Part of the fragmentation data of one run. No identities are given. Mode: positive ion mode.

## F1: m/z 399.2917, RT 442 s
|mz|I(rel)|
|---|---|
|105.0674|797|
|107.0843|683|
|112.9918|835|
|115.0275|696|
|121.0991|607|
|132.0749|898|
|136.9262|632|
|155.0903|645|
|184.0800|747|
|185.0236|683|
|194.9390|632|
|197.1319|734|
|204.9537|708|
|291.1226|1000|

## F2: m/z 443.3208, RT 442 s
|mz|I(rel)|
|---|---|
|109.0643|630|
|129.0709|639|
|131.0864|908|
|143.0837|676|
|159.1162|621|
|163.1455|769|
|172.1220|630|
|173.0939|1000|
|175.1166|648|
|177.0868|658|
|182.1088|648|
|190.0902|667|
|240.1959|648|
|255.7635|713|

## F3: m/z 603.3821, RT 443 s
|mz|I(rel)|
|---|---|
|137.0613|330|
|184.0716|533|
|190.1286|313|
|194.9418|406|
|264.9149|335|
|375.1082|363|
|381.2541|324|
|414.1530|341|
|445.2692|1000|
|446.2748|566|
|488.3073|528|
|489.3046|923|
|495.6584|319|
|502.5097|330|

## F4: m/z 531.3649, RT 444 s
|mz|I(rel)|
|---|---|
|184.0857|445|
|264.1255|402|
|282.7192|562|
|320.2670|496|
|394.3086|423|
|403.1706|416|
|419.1706|438|
|443.2745|445|
|473.3008|1000|
|474.3032|482|
|496.2708|431|
|512.4092|423|
|529.3063|402|
|529.3477|905|

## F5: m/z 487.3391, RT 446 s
|mz|I(rel)|
|---|---|
|91.0583|709|
|105.1225|684|
|131.0841|747|
|174.0069|797|
|203.1455|899|
|259.1418|709|
|273.0779|1000|
|287.1125|759|
|413.3552|810|
|436.7653|709|
|441.2395|709|
|458.2731|734|
|472.3364|696|
|485.3136|886|

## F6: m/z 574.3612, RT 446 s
|mz|I(rel)|
|---|---|
|104.1071|599|
|146.9817|152|
|156.0236|52|
|181.0201|52|
|184.0717|55|
|370.3423|73|
|461.2735|59|
|489.3054|73|
|490.2870|77|
|515.3108|1000|
|516.3143|385|
|517.3188|119|
|531.2702|52|
|572.3945|53|

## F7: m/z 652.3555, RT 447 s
|mz|I(rel)|
|---|---|
|131.0887|104|
|169.1221|95|
|173.0213|101|
|173.0946|110|
|184.0720|453|
|185.0750|149|
|201.1063|163|
|214.1095|126|
|341.3024|251|
|354.2956|108|
|467.3732|1000|
|468.3798|279|
|539.3994|92|
|540.4008|103|

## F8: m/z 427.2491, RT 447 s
|mz|I(rel)|
|---|---|
|121.1056|692|
|130.0812|682|
|149.1334|737|
|151.0743|615|
|181.1202|1000|
|182.1357|615|
|186.1406|682|
|201.1265|737|
|205.1646|615|
|255.7763|725|
|261.9786|615|
|315.2185|615|
|349.1251|769|
|410.3264|649|

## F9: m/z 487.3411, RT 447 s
|mz|I(rel)|
|---|---|
|103.0556|909|
|117.0771|753|
|181.0790|805|
|184.0742|766|
|200.0177|805|
|209.0770|792|
|227.1461|883|
|275.2365|818|
|277.1382|870|
|286.1794|922|
|432.3390|792|
|437.8185|740|
|444.3225|740|
|485.2994|1000|

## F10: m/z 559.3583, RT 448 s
|mz|I(rel)|
|---|---|
|157.0897|1000|
|206.1069|893|
|220.9329|846|
|227.0867|877|
|229.0884|800|
|370.2377|831|
|370.3372|908|
|371.3298|862|
|393.3059|954|
|394.2102|969|
|429.2379|877|
|474.3080|969|
|498.2862|815|
|506.3640|862|

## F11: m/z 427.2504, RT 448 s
|mz|I(rel)|
|---|---|
|110.9766|474|
|133.0996|1000|
|169.1018|579|
|173.0532|676|
|178.9433|509|
|181.1196|623|
|201.0074|509|
|204.1800|561|
|255.2170|623|
|262.8917|596|
|265.0775|491|
|285.2079|544|
|301.2164|500|
|378.2921|474|

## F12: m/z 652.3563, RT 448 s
|mz|I(rel)|
|---|---|
|127.0735|143|
|178.1004|147|
|181.0901|185|
|184.0729|870|
|214.1059|213|
|314.1390|138|
|341.3037|160|
|355.3111|162|
|428.7804|143|
|467.3754|1000|
|468.3768|298|
|469.3900|168|
|496.8833|155|
|539.3902|164|

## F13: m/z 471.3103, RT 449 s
|mz|I(rel)|
|---|---|
|98.0608|594|
|166.0768|576|
|184.0719|971|
|199.0647|962|
|239.0591|547|
|315.0737|641|
|329.2361|613|
|345.2501|736|
|367.2559|547|
|395.3402|547|
|432.3018|613|
|438.3037|538|
|468.3252|726|
|469.3250|1000|

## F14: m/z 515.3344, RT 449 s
|mz|I(rel)|
|---|---|
|104.1048|1000|
|106.1145|660|
|160.1170|519|
|184.0784|698|
|226.9902|519|
|238.9638|556|
|258.0379|547|
|261.1418|519|
|287.0554|585|
|330.9644|613|
|339.2818|528|
|374.1723|575|
|409.2911|538|
|411.0283|698|

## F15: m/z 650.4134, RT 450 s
|mz|I(rel)|
|---|---|
|142.0548|112|
|184.0728|1000|
|189.0819|118|
|196.0855|144|
|214.1141|120|
|291.1940|118|
|328.1969|107|
|415.0892|107|
|429.2823|129|
|467.3729|277|
|468.3711|229|
|545.4834|114|
|571.3571|131|
|613.3502|110|

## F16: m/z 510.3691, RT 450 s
|mz|I(rel)|
|---|---|
|104.1054|1000|
|105.1124|230|
|134.1045|206|
|147.0434|233|
|209.0799|243|
|229.1602|206|
|369.2648|213|
|377.2390|328|
|388.0418|209|
|467.3399|564|
|468.3033|233|
|469.3315|443|
|470.3304|287|
|505.2617|243|

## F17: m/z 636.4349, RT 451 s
|mz|I(rel)|
|---|---|
|158.9627|47|
|161.1027|53|
|168.0699|54|
|184.0716|1000|
|185.0740|51|
|187.0970|53|
|227.9591|62|
|283.0561|47|
|293.0402|46|
|318.1216|50|
|356.2214|54|
|441.3682|49|
|510.3930|84|
|634.4413|132|

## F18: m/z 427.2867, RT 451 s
|mz|I(rel)|
|---|---|
|91.0544|656|
|133.0918|656|
|157.0839|625|
|175.1109|625|
|184.0722|1000|
|209.1369|667|
|229.1475|646|
|239.1354|667|
|255.1648|667|
|301.2183|635|
|347.2636|625|
|383.3271|781|
|420.2738|687|
|420.9309|604|

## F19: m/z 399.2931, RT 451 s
|mz|I(rel)|
|---|---|
|121.1009|653|
|123.1176|680|
|158.9979|720|
|159.1133|746|
|165.0239|773|
|194.9302|706|
|213.0519|746|
|239.0954|813|
|245.2335|813|
|267.0498|760|
|311.6625|693|
|365.3161|1000|
|369.2446|826|
|384.3292|840|

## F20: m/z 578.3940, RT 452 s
|mz|I(rel)|
|---|---|
|104.1056|603|
|134.1045|172|
|184.0726|1000|
|233.1482|180|
|241.1191|172|
|288.9333|166|
|370.3364|172|
|392.2243|172|
|395.3521|228|
|497.7965|180|
|518.3544|166|
|543.3242|225|
|560.3976|330|
|576.3364|183|

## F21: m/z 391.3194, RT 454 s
|mz|I(rel)|
|---|---|
|97.1037|197|
|109.1019|215|
|123.1117|177|
|138.1310|182|
|156.0887|182|
|157.1004|1000|
|158.1017|268|
|159.1168|285|
|201.1345|188|
|225.1649|203|
|246.1271|182|
|281.2259|182|
|285.1769|447|
|303.1852|306|

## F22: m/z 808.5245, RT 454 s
|mz|I(rel)|
|---|---|
|136.9337|1000|
|156.1111|939|
|179.0633|818|
|184.0734|833|
|274.1818|985|
|341.2824|939|
|359.1934|848|
|411.1627|985|
|437.0124|909|
|447.2985|833|
|479.3799|833|
|536.1224|893|
|604.7178|969|
|804.5585|833|

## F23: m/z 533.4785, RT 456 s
|mz|I(rel)|
|---|---|
|104.1090|117|
|135.0397|62|
|161.0983|66|
|220.1297|71|
|273.1738|80|
|277.2059|76|
|278.2428|1000|
|279.2511|228|
|305.0830|66|
|319.2598|70|
|373.6647|80|
|403.3103|61|
|463.2508|63|
|476.3684|64|

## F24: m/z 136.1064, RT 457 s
|mz|I(rel)|
|---|---|
|94.0702|149|
|106.0644|154|
|120.0790|128|
|121.0876|1000|
|122.1043|115|
|123.0209|112|
|134.0969|253|

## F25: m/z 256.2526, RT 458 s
|mz|I(rel)|
|---|---|
|97.1017|491|
|102.0894|1000|
|111.0857|397|
|116.1062|491|
|130.1253|569|
|142.1215|405|
|144.1416|724|
|179.1004|379|
|186.1872|336|
|187.0245|233|
|194.9339|336|
|198.1873|354|
|201.1993|267|
|238.2572|509|

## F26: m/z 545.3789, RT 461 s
|mz|I(rel)|
|---|---|
|171.1004|836|
|179.0604|836|
|184.0723|896|
|273.2102|970|
|313.2727|776|
|331.1135|955|
|353.3068|851|
|355.2397|806|
|391.8586|1000|
|432.9898|926|
|460.1424|881|
|479.3445|836|
|485.2229|851|
|503.2695|821|

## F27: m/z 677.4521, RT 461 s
|mz|I(rel)|
|---|---|
|106.0635|181|
|158.9685|169|
|181.0901|169|
|184.0722|1000|
|226.9537|224|
|249.0705|212|
|291.2387|166|
|346.0240|181|
|413.7328|181|
|425.1491|192|
|434.2580|189|
|471.1318|181|
|587.3215|181|
|675.7892|178|

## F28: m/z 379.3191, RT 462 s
|mz|I(rel)|
|---|---|
|98.9848|186|
|108.0547|130|
|109.1004|140|
|129.0667|130|
|155.0099|220|
|157.1006|901|
|158.1074|300|
|158.9611|160|
|159.1155|1000|
|171.1184|194|
|197.1333|175|
|212.1506|129|
|253.2046|140|
|282.0540|134|

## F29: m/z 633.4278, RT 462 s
|mz|I(rel)|
|---|---|
|95.0845|269|
|177.0952|261|
|184.0719|1000|
|185.0766|282|
|226.9481|679|
|257.7477|227|
|315.1557|269|
|315.1805|252|
|489.7755|248|
|500.2206|273|
|501.3340|235|
|557.3408|269|
|617.3852|308|
|630.4590|231|

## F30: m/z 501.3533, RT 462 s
|mz|I(rel)|
|---|---|
|90.9789|500|
|102.9529|552|
|104.9719|677|
|184.0724|594|
|226.9518|1000|
|281.0589|511|
|281.1023|709|
|284.1804|511|
|285.1811|594|
|315.1699|667|
|399.2485|646|
|433.1930|615|
|445.2760|636|
|457.3209|511|

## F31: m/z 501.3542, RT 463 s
|mz|I(rel)|
|---|---|
|109.0644|985|
|158.9573|1000|
|165.0910|803|
|173.1262|848|
|184.0748|803|
|223.1270|788|
|286.1695|879|
|299.1970|848|
|371.2564|879|
|398.2265|924|
|412.1066|788|
|443.2743|909|
|444.2511|803|
|445.2691|848|

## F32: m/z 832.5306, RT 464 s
|mz|I(rel)|
|---|---|
|166.0564|99|
|184.0711|1000|
|216.9191|103|
|221.1219|118|
|238.0818|106|
|243.9490|121|
|298.0982|105|
|312.0573|140|
|379.2443|101|
|422.1706|103|
|447.2807|116|
|572.4808|115|
|793.0877|123|
|830.2973|126|

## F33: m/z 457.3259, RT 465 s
|mz|I(rel)|
|---|---|
|104.1070|789|
|111.0793|934|
|159.0763|803|
|161.1337|763|
|174.0624|868|
|218.0315|803|
|271.1547|763|
|278.1799|776|
|295.2155|1000|
|297.6861|882|
|332.2079|934|
|333.2134|856|
|365.2301|776|
|399.2520|934|

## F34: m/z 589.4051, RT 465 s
|mz|I(rel)|
|---|---|
|104.1070|375|
|184.0727|820|
|235.1034|389|
|261.1678|431|
|301.2195|389|
|304.2613|980|
|305.2634|1000|
|309.0868|389|
|392.3552|382|
|402.2879|382|
|420.3163|382|
|432.2113|486|
|449.2823|382|
|530.3274|431|

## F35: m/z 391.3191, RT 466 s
|mz|I(rel)|
|---|---|
|133.0882|150|
|134.0842|211|
|142.0789|247|
|143.0889|158|
|149.0975|147|
|149.1328|167|
|157.1017|1000|
|159.1160|478|
|179.1059|158|
|195.1147|328|
|223.1573|172|
|253.1896|189|
|324.2475|153|
|375.3177|175|

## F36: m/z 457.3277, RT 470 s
|mz|I(rel)|
|---|---|
|95.0456|666|
|105.0696|654|
|129.0756|815|
|179.1055|950|
|180.0523|1000|
|184.0667|765|
|189.0000|703|
|236.9838|741|
|285.1471|815|
|353.1320|790|
|395.2536|753|
|404.2021|716|
|442.2108|642|
|455.3324|938|

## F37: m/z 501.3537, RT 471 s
|mz|I(rel)|
|---|---|
|151.1161|630|
|158.9675|1000|
|184.0802|630|
|185.0455|550|
|190.0576|670|
|198.0694|530|
|228.9225|740|
|233.1849|560|
|325.1649|600|
|439.3153|540|
|445.2646|610|
|466.3616|620|
|485.3278|670|
|491.7588|700|

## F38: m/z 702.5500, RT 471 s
|mz|I(rel)|
|---|---|
|184.0742|252|
|226.9508|192|
|294.2588|156|
|294.9454|141|
|304.2600|1000|
|305.2618|164|
|314.1950|136|
|326.1130|158|
|359.2266|134|
|378.0942|145|
|448.9407|132|
|477.3463|136|
|500.4870|134|
|641.3483|162|

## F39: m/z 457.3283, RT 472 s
|mz|I(rel)|
|---|---|
|113.0957|885|
|153.0526|885|
|156.1358|828|
|160.0795|871|
|171.1108|885|
|172.1197|828|
|205.0709|1000|
|213.0006|814|
|215.1817|785|
|222.9905|814|
|227.1465|800|
|233.1455|814|
|265.1389|843|
|300.1430|871|

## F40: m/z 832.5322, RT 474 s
|mz|I(rel)|
|---|---|
|111.8756|144|
|135.0049|138|
|184.0748|1000|
|185.0746|126|
|339.2942|150|
|397.2303|124|
|427.2398|152|
|550.4872|126|
|571.3432|118|
|665.3422|118|
|696.4470|160|
|812.5336|158|
|814.5558|120|
|829.4585|116|

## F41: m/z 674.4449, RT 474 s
|mz|I(rel)|
|---|---|
|163.0700|99|
|183.9863|94|
|184.0739|1000|
|185.0787|163|
|200.9472|119|
|224.1427|94|
|311.6964|96|
|336.9193|146|
|345.2331|108|
|374.2894|89|
|424.2806|99|
|425.2937|108|
|538.2936|130|
|658.2997|89|

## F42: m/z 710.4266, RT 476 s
|mz|I(rel)|
|---|---|
|107.0849|130|
|184.0740|1000|
|185.0746|227|
|241.1824|272|
|259.1881|142|
|318.2094|125|
|342.3146|127|
|394.1640|159|
|423.1667|153|
|505.3807|178|
|525.4503|750|
|526.4549|416|
|565.4623|138|
|708.5037|238|

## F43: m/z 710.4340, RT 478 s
|mz|I(rel)|
|---|---|
|123.1161|116|
|158.9650|128|
|184.0763|1000|
|241.1840|252|
|242.1283|126|
|271.1191|126|
|272.1838|110|
|318.1981|144|
|356.9113|120|
|371.2649|134|
|525.4466|572|
|584.4435|114|
|657.8241|116|
|708.5174|164|

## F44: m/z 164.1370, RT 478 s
|mz|I(rel)|
|---|---|
|105.9509|136|
|106.0636|149|
|107.0682|159|
|120.0850|195|
|121.0885|63|
|128.9650|132|
|132.9941|139|
|134.0962|1000|
|135.1033|798|
|136.0710|179|
|146.0922|73|
|148.1101|129|
|149.1187|271|
|164.1389|166|

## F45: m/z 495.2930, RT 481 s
|mz|I(rel)|
|---|---|
|122.0690|250|
|174.0805|254|
|246.9075|215|
|260.0623|208|
|323.0220|235|
|325.2291|223|
|341.2016|258|
|369.2361|1000|
|370.2416|208|
|372.8721|281|
|380.1939|223|
|454.3443|215|
|455.3003|365|
|456.3157|250|

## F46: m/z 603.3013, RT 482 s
|mz|I(rel)|
|---|---|
|143.0695|160|
|146.0966|180|
|215.1405|137|
|301.2124|165|
|320.0531|142|
|330.9175|160|
|331.1818|147|
|398.3535|140|
|459.3053|140|
|467.3303|140|
|503.1125|147|
|505.3473|1000|
|506.3531|648|
|507.3539|165|

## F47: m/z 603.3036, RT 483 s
|mz|I(rel)|
|---|---|
|120.9666|152|
|143.0677|123|
|199.0926|115|
|291.2249|89|
|337.0664|128|
|443.2535|126|
|461.2678|115|
|483.3643|209|
|485.3611|89|
|492.4873|84|
|505.3503|1000|
|506.3513|621|
|523.3551|107|
|538.2784|80|

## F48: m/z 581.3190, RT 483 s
|mz|I(rel)|
|---|---|
|125.0590|449|
|143.0693|479|
|153.0894|195|
|155.0074|222|
|184.0738|222|
|199.0977|180|
|234.9844|140|
|279.0635|216|
|341.3055|508|
|421.2670|206|
|483.3639|1000|
|484.3736|273|
|548.8545|142|
|581.3135|172|

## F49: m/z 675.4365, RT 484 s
|mz|I(rel)|
|---|---|
|184.0737|1000|
|200.9762|664|
|245.1972|509|
|277.1752|638|
|335.0324|483|
|335.1017|483|
|336.9315|595|
|348.1893|586|
|368.3099|500|
|451.6818|483|
|471.3390|776|
|493.3447|578|
|644.3308|552|
|673.4681|828|

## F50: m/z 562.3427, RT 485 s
|mz|I(rel)|
|---|---|
|159.1115|693|
|161.1059|773|
|226.9396|716|
|227.9481|727|
|288.9219|988|
|339.1504|682|
|356.9136|1000|
|391.3622|682|
|447.3442|864|
|494.3708|670|
|525.3565|761|
|557.4578|659|
|559.3046|670|
|559.4377|716|

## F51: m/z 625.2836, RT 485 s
|mz|I(rel)|
|---|---|
|112.1179|613|
|137.0616|735|
|142.9507|572|
|150.1294|653|
|209.0918|653|
|255.1151|602|
|341.0379|1000|
|347.7030|755|
|357.2229|613|
|428.3228|623|
|458.2785|623|
|511.2388|592|
|591.3527|633|
|623.3683|857|

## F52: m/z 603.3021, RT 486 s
|mz|I(rel)|
|---|---|
|159.9689|93|
|212.1013|104|
|225.9874|107|
|289.1370|107|
|319.0547|102|
|319.2994|111|
|337.0685|93|
|425.0304|101|
|467.3599|94|
|483.3642|306|
|505.3528|1000|
|506.3533|244|
|585.3433|125|
|601.3724|153|

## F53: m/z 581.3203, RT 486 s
|mz|I(rel)|
|---|---|
|97.0625|147|
|107.9617|147|
|125.0580|256|
|143.0508|150|
|143.0719|188|
|156.1334|155|
|184.0733|210|
|199.0980|427|
|200.9576|169|
|212.1187|162|
|219.0703|157|
|267.2749|179|
|483.3636|1000|
|484.3700|184|

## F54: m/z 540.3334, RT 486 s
|mz|I(rel)|
|---|---|
|107.9637|660|
|197.1213|734|
|200.9443|670|
|232.1258|840|
|279.0905|606|
|340.3026|691|
|343.2201|585|
|372.1895|596|
|390.7289|724|
|443.3086|596|
|508.4936|638|
|519.1353|627|
|537.3229|755|
|538.2922|1000|

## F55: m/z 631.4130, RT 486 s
|mz|I(rel)|
|---|---|
|95.0496|771|
|158.9700|698|
|177.1217|698|
|184.0755|657|
|189.0933|584|
|289.1539|584|
|289.1844|584|
|383.0448|646|
|431.2939|636|
|513.3519|584|
|562.8845|688|
|569.4051|928|
|628.8959|573|
|629.4031|1000|

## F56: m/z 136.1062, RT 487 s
|mz|I(rel)|
|---|---|
|91.0575|165|
|93.0616|133|
|104.0522|154|
|106.0659|141|
|107.0691|287|
|107.8851|79|
|117.0537|122|
|120.0811|295|
|120.1028|144|
|121.0877|1000|
|121.1169|46|
|122.0920|382|
|132.0821|154|
|134.0965|431|

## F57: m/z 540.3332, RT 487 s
|mz|I(rel)|
|---|---|
|125.1359|332|
|146.0945|342|
|200.9539|1000|
|267.0154|326|
|282.1442|348|
|311.2848|396|
|336.9243|407|
|356.1181|353|
|420.7494|326|
|464.2971|390|
|501.3561|369|
|516.2009|428|
|538.3269|396|
|538.4248|449|

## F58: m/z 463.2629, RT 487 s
|mz|I(rel)|
|---|---|
|107.9637|264|
|157.0473|264|
|186.1356|335|
|249.1648|288|
|265.2493|240|
|325.1843|307|
|329.2332|255|
|341.2907|240|
|355.2288|1000|
|357.2194|278|
|380.2454|316|
|401.1834|292|
|461.2817|325|
|461.3569|302|

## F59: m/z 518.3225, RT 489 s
|mz|I(rel)|
|---|---|
|184.0692|903|
|192.0020|792|
|221.1129|764|
|299.0264|820|
|299.2122|820|
|326.1917|750|
|386.1896|903|
|405.2626|750|
|418.2171|764|
|454.2138|861|
|479.3185|1000|
|491.3964|889|
|511.0039|792|
|516.3987|764|

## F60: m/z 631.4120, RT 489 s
|mz|I(rel)|
|---|---|
|123.0605|615|
|184.0768|747|
|211.1078|675|
|243.0730|663|
|265.2551|663|
|294.9382|723|
|310.2350|735|
|390.2442|735|
|430.8423|711|
|443.2613|1000|
|445.2631|638|
|526.4007|626|
|563.1380|675|
|629.4034|928|

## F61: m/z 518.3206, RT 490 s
|mz|I(rel)|
|---|---|
|175.1059|718|
|185.0775|957|
|213.0871|1000|
|221.1125|873|
|317.0935|831|
|337.2315|901|
|385.1729|845|
|448.2946|845|
|449.7495|859|
|479.3201|789|
|480.2888|747|
|494.8207|887|
|500.3387|774|
|516.3923|831|

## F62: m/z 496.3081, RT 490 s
|mz|I(rel)|
|---|---|
|144.0732|348|
|223.0997|360|
|226.9514|1000|
|229.0966|354|
|231.0799|384|
|319.1808|402|
|327.2164|360|
|336.7347|396|
|405.3622|360|
|427.3417|378|
|455.3065|536|
|456.3217|500|
|493.3009|354|
|494.3207|457|

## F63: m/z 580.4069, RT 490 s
|mz|I(rel)|
|---|---|
|104.1062|388|
|107.9633|143|
|179.1770|140|
|184.0718|1000|
|185.0731|245|
|200.0597|166|
|211.0728|140|
|341.2968|179|
|377.3042|145|
|484.3843|171|
|562.4285|158|
|578.3561|202|
|578.4113|158|
|578.4471|158|

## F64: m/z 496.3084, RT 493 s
|mz|I(rel)|
|---|---|
|175.0773|84|
|209.0444|85|
|220.9474|75|
|226.9531|145|
|337.1154|77|
|378.7484|82|
|441.2612|73|
|445.3215|73|
|453.2971|75|
|457.3274|1000|
|458.3303|280|
|473.3326|76|
|478.4077|77|
|479.5401|81|

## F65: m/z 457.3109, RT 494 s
|mz|I(rel)|
|---|---|
|119.0874|166|
|123.0828|160|
|139.0445|199|
|153.1265|160|
|165.0502|188|
|171.0327|169|
|173.0845|163|
|184.0761|171|
|184.1830|166|
|323.2158|180|
|341.3089|152|
|440.3197|152|
|440.3548|163|
|455.3339|1000|

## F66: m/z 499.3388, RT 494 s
|mz|I(rel)|
|---|---|
|154.9394|219|
|158.9657|319|
|209.0774|215|
|221.0837|193|
|225.1055|252|
|226.2476|196|
|226.9509|437|
|287.9873|207|
|372.2565|344|
|455.3691|322|
|457.3329|1000|
|457.8441|230|
|497.2850|459|
|497.3229|344|

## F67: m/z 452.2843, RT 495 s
|mz|I(rel)|
|---|---|
|127.0772|770|
|133.0827|784|
|163.1068|743|
|231.1309|811|
|241.9687|729|
|273.2613|729|
|277.1783|729|
|281.2106|743|
|341.2924|838|
|355.2302|770|
|359.3003|1000|
|413.2731|798|
|450.2923|851|
|450.3691|703|

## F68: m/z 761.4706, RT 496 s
|mz|I(rel)|
|---|---|
|165.0902|458|
|184.0759|1000|
|185.0744|458|
|216.9298|472|
|221.1121|444|
|226.9474|768|
|305.2172|486|
|335.1800|395|
|336.2667|402|
|340.1792|408|
|377.3265|408|
|544.2967|423|
|601.3026|465|
|759.4584|578|

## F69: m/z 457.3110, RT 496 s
|mz|I(rel)|
|---|---|
|137.0958|112|
|158.9977|149|
|159.0831|112|
|167.1039|110|
|184.0751|263|
|187.0751|121|
|194.9355|145|
|195.0662|117|
|223.1468|117|
|285.1826|117|
|315.9562|114|
|439.3507|112|
|455.0269|112|
|455.3298|1000|

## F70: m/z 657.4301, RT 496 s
|mz|I(rel)|
|---|---|
|111.0431|900|
|206.0542|1000|
|280.2636|843|
|301.2146|886|
|313.2136|814|
|335.0561|843|
|373.2168|971|
|401.2766|915|
|453.2202|943|
|484.3569|800|
|529.3160|900|
|569.2637|814|
|642.4545|843|
|655.4554|1000|

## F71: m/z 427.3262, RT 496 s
|mz|I(rel)|
|---|---|
|98.9731|488|
|105.0649|472|
|123.0446|648|
|133.1080|496|
|145.0946|472|
|146.9801|512|
|147.1148|528|
|161.1382|1000|
|184.0749|680|
|223.1290|472|
|283.2333|944|
|301.1352|992|
|388.1462|528|
|420.2041|504|

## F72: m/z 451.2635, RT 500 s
|mz|I(rel)|
|---|---|
|178.1181|163|
|202.0178|176|
|229.0030|199|
|249.1856|176|
|262.2487|170|
|265.1605|193|
|273.1794|203|
|343.2170|1000|
|343.2921|170|
|344.2231|320|
|349.1466|196|
|390.1764|190|
|449.1837|196|
|449.4173|212|

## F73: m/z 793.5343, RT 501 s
|mz|I(rel)|
|---|---|
|95.0473|281|
|174.9373|320|
|184.0730|1000|
|185.0771|269|
|206.1461|281|
|221.1717|312|
|250.1786|428|
|296.1764|294|
|388.0882|299|
|408.3086|255|
|408.3622|269|
|517.1806|260|
|545.4221|264|
|791.5622|342|

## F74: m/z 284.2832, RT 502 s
|mz|I(rel)|
|---|---|
|97.0993|343|
|102.0916|1000|
|103.0938|289|
|111.1124|259|
|116.1047|886|
|128.1070|318|
|134.1019|249|
|142.1185|284|
|158.1495|482|
|172.1692|289|
|185.2290|333|
|200.1947|269|
|268.2644|318|
|280.8874|274|

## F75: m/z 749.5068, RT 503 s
|mz|I(rel)|
|---|---|
|175.0768|378|
|184.0752|1000|
|191.1862|337|
|200.9641|477|
|301.2219|331|
|306.2737|372|
|325.1545|465|
|342.2936|378|
|463.2724|791|
|464.2796|674|
|479.1944|430|
|567.4457|523|
|637.4360|395|
|719.8362|337|

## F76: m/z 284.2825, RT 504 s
|mz|I(rel)|
|---|---|
|97.0659|333|
|102.0925|1000|
|103.0715|425|
|109.1077|359|
|112.1427|444|
|114.0903|425|
|117.1242|431|
|130.1233|386|
|144.1351|568|
|147.0479|333|
|153.1258|372|
|186.1903|425|
|187.1107|346|
|267.2712|464|

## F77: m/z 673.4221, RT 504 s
|mz|I(rel)|
|---|---|
|184.0754|628|
|226.9529|386|
|302.2279|412|
|327.2414|379|
|341.2119|373|
|355.1932|360|
|364.7155|399|
|391.3197|353|
|440.8627|353|
|546.5005|353|
|613.3931|373|
|653.3494|360|
|670.4386|608|
|671.4370|1000|

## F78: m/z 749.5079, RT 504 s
|mz|I(rel)|
|---|---|
|184.0714|1000|
|232.0428|175|
|279.0891|205|
|279.1457|169|
|313.2598|193|
|321.2325|256|
|425.2744|184|
|439.3847|175|
|464.2135|187|
|464.3069|196|
|494.3290|169|
|515.4120|178|
|673.3156|202|
|747.4255|172|

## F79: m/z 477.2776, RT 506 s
|mz|I(rel)|
|---|---|
|104.9633|396|
|125.0597|351|
|184.0743|305|
|203.0687|379|
|323.2217|293|
|367.2270|345|
|369.2407|1000|
|369.8456|316|
|370.2378|356|
|377.1919|368|
|415.2141|299|
|455.3292|379|
|475.2730|328|
|475.3352|489|

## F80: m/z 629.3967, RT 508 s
|mz|I(rel)|
|---|---|
|156.0835|659|
|260.2393|647|
|283.2416|647|
|296.1808|635|
|317.8499|624|
|322.6901|706|
|339.1725|635|
|454.3589|706|
|483.3659|741|
|489.3172|647|
|539.2968|682|
|559.3369|671|
|627.4359|1000|
|627.4788|882|

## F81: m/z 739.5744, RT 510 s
|mz|I(rel)|
|---|---|
|129.9902|68|
|184.0728|311|
|185.0719|106|
|264.9176|65|
|268.2841|69|
|269.2218|77|
|381.2968|1000|
|382.2978|299|
|452.3189|67|
|533.3609|63|
|553.4798|227|
|554.4858|179|
|598.4861|75|
|683.5118|70|

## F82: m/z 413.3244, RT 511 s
|mz|I(rel)|
|---|---|
|107.0853|872|
|121.1002|808|
|123.1175|680|
|145.1004|852|
|147.1163|811|
|149.1321|798|
|159.1182|737|
|161.1303|1000|
|163.1107|707|
|173.0938|690|
|173.1299|683|
|175.1087|855|
|191.1033|727|
|395.3307|876|

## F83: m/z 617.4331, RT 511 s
|mz|I(rel)|
|---|---|
|121.0682|642|
|205.1585|630|
|247.1542|630|
|252.0149|617|
|262.9224|753|
|333.1906|630|
|341.7674|938|
|347.1713|803|
|444.1577|778|
|451.2404|642|
|492.4637|716|
|517.3853|1000|
|525.8474|691|
|541.3626|679|

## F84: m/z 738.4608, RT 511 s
|mz|I(rel)|
|---|---|
|158.9654|127|
|173.0106|127|
|184.0711|389|
|269.2123|309|
|283.1635|144|
|327.3099|149|
|341.3055|271|
|375.8365|133|
|381.2982|593|
|462.3333|135|
|551.4669|140|
|553.4784|1000|
|554.4842|558|
|571.3845|140|

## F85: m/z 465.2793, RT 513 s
|mz|I(rel)|
|---|---|
|106.0693|239|
|137.0564|243|
|148.1119|232|
|159.1211|216|
|167.0784|228|
|194.9333|232|
|237.1059|259|
|241.1868|251|
|329.3187|228|
|357.2366|1000|
|358.2401|494|
|375.2505|332|
|400.2683|286|
|449.8594|228|

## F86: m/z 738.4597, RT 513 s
|mz|I(rel)|
|---|---|
|155.0094|276|
|177.1661|223|
|184.0727|215|
|186.1105|192|
|251.0902|171|
|269.2080|367|
|362.9225|192|
|363.2277|171|
|381.3011|262|
|553.4818|1000|
|554.4894|454|
|555.4827|357|
|735.1459|176|
|735.5091|197|

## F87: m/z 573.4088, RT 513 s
|mz|I(rel)|
|---|---|
|158.9634|654|
|188.9366|814|
|235.1273|707|
|297.0436|814|
|353.1299|760|
|367.0763|747|
|376.2690|720|
|388.2766|827|
|445.2912|787|
|488.2906|1000|
|494.2588|747|
|503.3719|867|
|538.3389|974|
|571.3635|987|

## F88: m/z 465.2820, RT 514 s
|mz|I(rel)|
|---|---|
|97.1013|539|
|137.0682|625|
|158.9655|516|
|165.0534|524|
|167.0672|484|
|184.0663|492|
|263.1973|500|
|307.3006|500|
|349.2623|500|
|357.2391|1000|
|403.3547|516|
|417.3664|586|
|441.3023|711|
|459.3109|609|

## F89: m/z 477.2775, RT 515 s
|mz|I(rel)|
|---|---|
|131.0867|150|
|185.1268|142|
|205.0509|156|
|253.0626|171|
|267.0901|177|
|277.1487|147|
|369.2383|1000|
|369.2921|186|
|370.2440|286|
|387.2548|127|
|415.2115|130|
|454.2995|127|
|475.3210|345|
|475.4222|183|

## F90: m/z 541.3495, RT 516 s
|mz|I(rel)|
|---|---|
|98.9617|258|
|125.0000|253|
|176.1007|268|
|200.9516|1000|
|226.9508|290|
|245.1629|284|
|251.0972|332|
|277.1420|258|
|319.2129|268|
|339.1944|290|
|367.2946|274|
|382.2931|290|
|395.1866|305|
|539.3614|290|

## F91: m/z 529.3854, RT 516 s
|mz|I(rel)|
|---|---|
|113.1296|654|
|127.0330|827|
|140.0625|667|
|177.0554|617|
|219.0937|778|
|273.1279|630|
|301.2231|617|
|395.3092|691|
|461.2401|654|
|463.3410|617|
|473.3117|1000|
|486.3238|630|
|487.3864|753|
|527.2031|642|

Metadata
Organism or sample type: Acropora yongei
Instrument: maXis
Study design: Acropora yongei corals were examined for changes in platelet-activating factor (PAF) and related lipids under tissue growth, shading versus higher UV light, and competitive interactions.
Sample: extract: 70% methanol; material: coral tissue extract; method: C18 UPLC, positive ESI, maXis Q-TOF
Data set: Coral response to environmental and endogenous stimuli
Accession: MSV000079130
